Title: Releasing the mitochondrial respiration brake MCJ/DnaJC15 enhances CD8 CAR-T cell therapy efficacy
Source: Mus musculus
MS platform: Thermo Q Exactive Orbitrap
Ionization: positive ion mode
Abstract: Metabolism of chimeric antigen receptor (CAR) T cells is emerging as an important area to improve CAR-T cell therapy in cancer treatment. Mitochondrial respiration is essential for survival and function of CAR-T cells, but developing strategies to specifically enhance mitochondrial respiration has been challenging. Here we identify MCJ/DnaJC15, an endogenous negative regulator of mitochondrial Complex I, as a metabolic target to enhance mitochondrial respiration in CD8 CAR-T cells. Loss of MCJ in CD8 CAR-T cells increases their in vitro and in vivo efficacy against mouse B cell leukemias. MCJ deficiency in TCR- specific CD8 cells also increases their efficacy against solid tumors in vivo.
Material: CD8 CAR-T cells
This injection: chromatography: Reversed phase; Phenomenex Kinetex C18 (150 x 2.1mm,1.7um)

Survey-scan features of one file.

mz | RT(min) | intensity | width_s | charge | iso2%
91.028 | 0.02 | 1.9e5 | 4 | - | -
159.969 | 0.03 | 5.8e5 | 30 | 1 | -
99.014 | 0.03 | 5.0e5 | 8 | - | -
118.528 | 0.03 | 3.6e5 | 31 | - | -
155.994 | 0.03 | 4.3e4 | 13 | - | -
181.996 | 0.05 | 3.9e4 | 7 | - | -
74.531 | 0.06 | 4.1e4 | 2 | - | -
143.040 | 0.07 | 9.0e5 | 2 | - | -
90.507 | 0.07 | 6.9e5 | 3 | - | -
112.520 | 0.07 | 5.3e4 | 7 | - | -
101.012 | 0.07 | 4.6e4 | 5 | - | -
173.030 | 0.09 | 9.1e5 | 10 | - | -
100.510 | 0.09 | 6.4e5 | 6 | - | -
68.994 | 0.09 | 2.5e5 | 28 | - | -
102.034 | 0.12 | 1.1e6 | 30 | - | -
158.006 | 0.14 | 8.1e4 | 1 | - | -
119.029 | 0.14 | 4.4e4 | 9 | - | -
130.008 | 0.15 | 1.1e6 | 6 | - | -
112.520 | 0.17 | 4.2e4 | 7 | - | -
202.078 | 0.19 | 8.6e5 | 6 | - | -
186.956 | 0.19 | 7.2e5 | 2 | - | -
90.507 | 0.19 | 6.7e5 | 6 | - | -
99.014 | 0.21 | 4.1e5 | 6 | - | -
91.028 | 0.21 | 2.1e5 | 10 | - | -
157.999 | 0.25 | 4.4e4 | 9 | - | -
100.510 | 0.26 | 5.8e5 | 19 | - | -
112.520 | 0.26 | 4.5e4 | 6 | - | -
241.884 | 0.26 | 6.5e4 | 21 | - | -
259.894 | 0.27 | 4.0e4 | 20 | - | -
186.956 | 0.30 | 9.1e5 | 6 | - | -
154.990 | 0.30 | 6.5e5 | 7 | 1 | -
99.014 | 0.30 | 3.7e5 | 12 | - | -
275.889 | 0.30 | 6.3e4 | 19 | - | -
149.956 | 0.31 | 1.3e5 | 20 | - | -
98.510 | 0.32 | 5.5e4 | 3 | - | -
157.999 | 0.32 | 4.7e4 | 4 | - | -
143.040 | 0.34 | 8.3e5 | 5 | - | -
303.884 | 0.34 | 9.7e4 | 19 | - | -
83.038 | 0.35 | 9.9e4 | 12 | - | -
186.956 | 0.36 | 9.4e5 | 5 | - | -
157.999 | 0.36 | 4.1e4 | 3 | - | -
202.078 | 0.36 | 8.2e5 | 5 | - | -
351.277 | 0.37 | 4.1e4 | 7 | - | -
70.013 | 0.37 | 9.3e5 | 29 | - | -
176.972 | 0.37 | 3.5e5 | 28 | - | -
130.008 | 0.38 | 1.1e6 | 15 | - | -
187.960 | 0.38 | 4.9e4 | 16 | - | -
202.078 | 0.39 | 8.0e5 | 2 | - | -
157.999 | 0.41 | 4.1e4 | 3 | - | -
89.509 | 0.42 | 5.3e4 | 6 | - | -
143.040 | 0.43 | 8.3e5 | 6 | - | -
154.990 | 0.43 | 6.3e5 | 14 | 1 | -
204.967 | 0.43 | 7.2e4 | 21 | - | -
184.961 | 0.43 | 6.4e4 | 23 | - | -
158.008 | 0.43 | 4.6e4 | 2 | - | -
282.910 | 0.43 | 9.1e4 | 26 | - | -
112.520 | 0.43 | 4.2e4 | 13 | - | -
82.022 | 0.44 | 1.3e5 | 13 | - | -
227.983 | 0.44 | 5.8e4 | 22 | - | -
186.956 | 0.45 | 9.8e5 | 11 | - | -
157.999 | 0.45 | 4.7e4 | 7 | - | -
148.977 | 0.45 | 2.0e5 | 28 | - | -
156.966 | 0.47 | 1.7e5 | 28 | - | -
236.939 | 0.48 | 1.2e5 | 26 | - | -
130.967 | 0.48 | 3.3e5 | 29 | - | -
158.005 | 0.48 | 7.3e4 | 3 | - | -
157.999 | 0.49 | 3.9e4 | 5 | - | -
98.514 | 0.49 | 4.9e4 | 2 | - | -
159.962 | 0.51 | 7.2e4 | 21 | - | -
158.007 | 0.51 | 4.4e4 | 2 | - | -
357.590 | 0.53 | 5.8e5 | 2 | - | -
328.923 | 0.53 | 5.0e5 | 2 | - | -
375.626 | 0.53 | 2.4e5 | 2 | - | -
290.580 | 0.53 | 1.9e5 | 2 | - | -
299.912 | 0.53 | 1.2e6 | 2 | - | -
357.925 | 0.53 | 9.1e5 | 2 | - | -
326.263 | 0.53 | 9.1e5 | 2 | - | -
350.946 | 0.53 | 8.9e5 | 3 | - | -
369.622 | 0.53 | 8.3e5 | 2 | 3 | -
529.368 | 0.53 | 7.7e5 | 3 | - | -
337.270 | 0.53 | 6.7e5 | 3 | - | -
354.281 | 0.53 | 6.5e5 | 2 | - | -
125.986 | 0.53 | 6.3e5 | 7 | - | -
555.918 | 0.53 | 6.0e5 | 2 | - | -
361.284 | 0.53 | 5.9e5 | 2 | - | -
551.891 | 0.53 | 4.9e5 | 2 | - | -
347.949 | 0.53 | 4.9e5 | 1 | - | -
371.267 | 0.53 | 4.8e5 | 2 | - | -
354.263 | 0.53 | 4.7e5 | 2 | - | -
344.942 | 0.53 | 4.5e5 | 3 | - | -
351.587 | 0.53 | 4.5e5 | 2 | - | -
563.400 | 0.53 | 4.5e5 | 2 | - | -
332.606 | 0.53 | 4.3e5 | 2 | - | -
543.165 | 0.53 | 4.0e5 | 1 | - | -
524.898 | 0.53 | 3.7e5 | 2 | - | -
318.591 | 0.53 | 3.5e5 | 2 | - | -
715.196 | 0.53 | 3.4e5 | 1 | - | -
521.898 | 0.53 | 3.2e5 | 1 | - | -
497.383 | 0.53 | 2.9e5 | 1 | - | -
335.261 | 0.53 | 2.8e5 | 2 | 3 | -
699.861 | 0.53 | 2.8e5 | 1 | - | -
353.590 | 0.53 | 2.7e5 | 1 | - | -
368.599 | 0.53 | 2.6e5 | 2 | - | -
521.407 | 0.53 | 2.5e5 | 2 | - | -
460.859 | 0.53 | 1.8e5 | 1 | - | -
487.875 | 0.54 | 1.3e6 | 2 | - | -
362.269 | 0.54 | 1.3e6 | 2 | - | -
558.407 | 0.54 | 1.3e6 | 2 | - | -
362.953 | 0.54 | 1.3e6 | 2 | 1 | 57
345.608 | 0.54 | 1.3e6 | 3 | 3 | -
374.960 | 0.54 | 1.2e6 | 2 | - | -
556.883 | 0.54 | 1.1e6 | 2 | - | -
365.597 | 0.54 | 1.1e6 | 2 | - | -
538.873 | 0.54 | 1.1e6 | 3 | - | -
359.260 | 0.54 | 1.1e6 | 2 | 3 | -
547.878 | 0.54 | 1.1e6 | 2 | - | -
549.402 | 0.54 | 1.0e6 | 2 | - | -
356.949 | 0.54 | 1.0e6 | 4 | - | -
342.273 | 0.54 | 1.0e6 | 2 | 3 | -
341.249 | 0.54 | 1.0e6 | 2 | - | -
348.277 | 0.54 | 9.7e5 | 2 | - | -
371.600 | 0.54 | 9.4e5 | 2 | - | -
515.393 | 0.54 | 8.7e5 | 2 | - | -
348.602 | 0.54 | 8.7e5 | 3 | - | -
322.258 | 0.54 | 8.6e5 | 2 | - | -
508.388 | 0.54 | 7.9e5 | 2 | - | -
310.250 | 0.54 | 7.6e5 | 2 | - | -
368.956 | 0.54 | 7.6e5 | 2 | - | -
325.929 | 0.54 | 7.3e5 | 3 | - | -
492.868 | 0.54 | 6.8e5 | 1 | - | -
340.605 | 0.54 | 6.5e5 | 2 | - | -
328.262 | 0.54 | 6.3e5 | 2 | 3 | -
365.264 | 0.54 | 6.2e5 | 3 | - | -
363.594 | 0.54 | 5.9e5 | 1 | - | -
520.385 | 0.54 | 5.8e5 | 2 | 2 | -
530.902 | 0.54 | 5.8e5 | 2 | - | -
512.402 | 0.54 | 5.6e5 | 1 | - | -
529.390 | 0.54 | 5.6e5 | 2 | - | -
345.600 | 0.54 | 5.5e5 | 2 | - | -
374.275 | 0.54 | 5.5e5 | 2 | - | -
361.254 | 0.54 | 5.3e5 | 3 | - | -
536.863 | 0.54 | 5.1e5 | 2 | - | -
482.883 | 0.54 | 5.1e5 | 2 | - | -
350.581 | 0.54 | 5.0e5 | 2 | - | -
544.912 | 0.54 | 5.0e5 | 2 | 2 | -
367.258 | 0.54 | 4.9e5 | 2 | - | -
378.619 | 0.54 | 4.8e5 | 2 | - | -
529.657 | 0.54 | 4.8e5 | 1 | - | -
360.929 | 0.54 | 4.7e5 | 2 | - | -
535.863 | 0.54 | 4.5e5 | 2 | - | -
360.284 | 0.54 | 4.3e5 | 2 | - | -
396.639 | 0.54 | 4.1e5 | 2 | - | -
360.943 | 0.54 | 3.8e5 | 1 | - | -
576.431 | 0.54 | 3.8e5 | 2 | - | -
430.245 | 0.54 | 3.5e5 | 2 | - | -
553.418 | 0.54 | 3.4e5 | 1 | - | -
363.936 | 0.54 | 3.4e5 | 2 | - | -
369.941 | 0.54 | 3.4e5 | 1 | - | -
364.256 | 0.54 | 3.3e5 | 1 | - | -
543.388 | 0.54 | 2.6e5 | 2 | - | -
377.294 | 0.54 | 2.6e5 | 2 | - | -
335.246 | 0.54 | 2.6e5 | 2 | - | -
347.587 | 0.54 | 2.4e5 | 1 | - | -
74.096 | 0.54 | 2.1e5 | 1 | - | -
552.381 | 0.54 | 1.8e5 | 1 | - | -
324.261 | 0.54 | 1.3e6 | 2 | 3 | -
531.391 | 0.54 | 1.3e6 | 2 | - | -
361.950 | 0.54 | 1.3e6 | 2 | 3 | -
336.586 | 0.54 | 1.2e6 | 3 | 1 | -
532.902 | 0.54 | 1.2e6 | 2 | - | -
353.257 | 0.54 | 1.2e6 | 2 | - | -
354.597 | 0.54 | 1.2e6 | 2 | - | -
321.251 | 0.54 | 1.2e6 | 3 | - | -
372.616 | 0.54 | 1.1e6 | 2 | - | -
355.280 | 0.54 | 1.1e6 | 2 | - | -
370.956 | 0.54 | 1.0e6 | 2 | - | -
529.868 | 0.54 | 9.5e5 | 2 | - | -
322.266 | 0.54 | 9.4e5 | 1 | - | -
333.266 | 0.54 | 9.1e5 | 2 | - | -
522.386 | 0.54 | 8.4e5 | 2 | - | -
353.953 | 0.54 | 8.3e5 | 2 | - | -
320.598 | 0.54 | 7.8e5 | 2 | - | -
344.258 | 0.54 | 6.1e5 | 3 | - | -
506.865 | 0.54 | 5.8e5 | 1 | - | -
565.381 | 0.54 | 5.2e5 | 1 | 2 | -
554.394 | 0.54 | 4.8e5 | 2 | - | -
360.600 | 0.54 | 4.6e5 | 2 | - | -
537.907 | 0.54 | 4.5e5 | 2 | - | -
543.865 | 0.54 | 4.4e5 | 2 | - | -
538.395 | 0.54 | 4.3e5 | 1 | - | -
520.863 | 0.54 | 4.3e5 | 2 | - | -
546.899 | 0.54 | 4.3e5 | 1 | - | -
566.381 | 0.54 | 4.0e5 | 2 | - | -
313.588 | 0.54 | 3.9e5 | 2 | - | -
342.924 | 0.54 | 3.8e5 | 1 | - | -
286.237 | 0.54 | 3.8e5 | 2 | - | -
469.865 | 0.54 | 3.8e5 | 2 | - | -
333.577 | 0.54 | 3.7e5 | 2 | - | -
585.437 | 0.54 | 3.5e5 | 2 | - | -
519.400 | 0.54 | 3.4e5 | 1 | - | -
